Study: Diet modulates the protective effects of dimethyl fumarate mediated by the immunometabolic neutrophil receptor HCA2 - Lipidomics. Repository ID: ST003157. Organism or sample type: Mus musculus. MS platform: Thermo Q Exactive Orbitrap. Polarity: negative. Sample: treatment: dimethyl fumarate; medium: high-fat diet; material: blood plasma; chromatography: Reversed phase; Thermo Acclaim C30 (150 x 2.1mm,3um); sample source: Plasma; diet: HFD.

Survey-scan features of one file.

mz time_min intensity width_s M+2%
293.176 9.22 3.1e5 31 -
1577.112 9.22 2.4e5 27 -
263.417 9.22 1.8e5 21 -
2437.688 9.27 8.3e5 17 107
769.502 9.27 3.3e5 24 -
947.583 9.27 1.7e5 13 -
2464.705 9.33 6.7e5 13 -
818.545 9.33 4.9e5 17 -
2305.648 9.33 3.6e5 13 -
2507.681 9.33 3.1e5 20 -
2479.663 9.33 2.6e5 13 89
2532.690 9.33 2.5e5 38 -
554.515 9.33 2.3e5 13 -
938.537 9.39 7.7e5 16 -
767.532 9.39 7.6e5 17 -
1722.111 9.39 7.6e5 13 43
361.163 9.39 4.3e5 16 -
1696.095 9.39 3.0e5 27 -
1790.103 9.39 3.0e5 13 -
2487.698 9.39 1.9e5 31 -
1547.085 9.39 1.3e5 13 -
1624.151 9.44 6.6e5 38 -
1574.115 9.44 3.1e5 50 -
2461.691 9.44 2.4e5 38 -
1599.138 9.44 1.9e5 44 -
1476.859 9.44 1.8e5 16 -
1649.161 9.50 7.2e5 31 -
988.551 9.50 6.3e5 13 -
1704.141 9.50 6.0e5 35 -
2389.751 9.50 5.1e5 14 -
934.581 9.50 4.4e5 17 -
1648.155 9.50 3.4e5 24 -
2458.734 9.50 3.1e5 25 -
2418.704 9.50 3.0e5 13 -
736.577 9.55 8.3e5 14 -
2422.725 9.55 6.9e5 18 -
2513.699 9.55 5.6e5 18 -
2467.715 9.55 5.3e5 21 -
842.547 9.55 4.3e5 22 -
2516.703 9.55 4.0e5 18 -
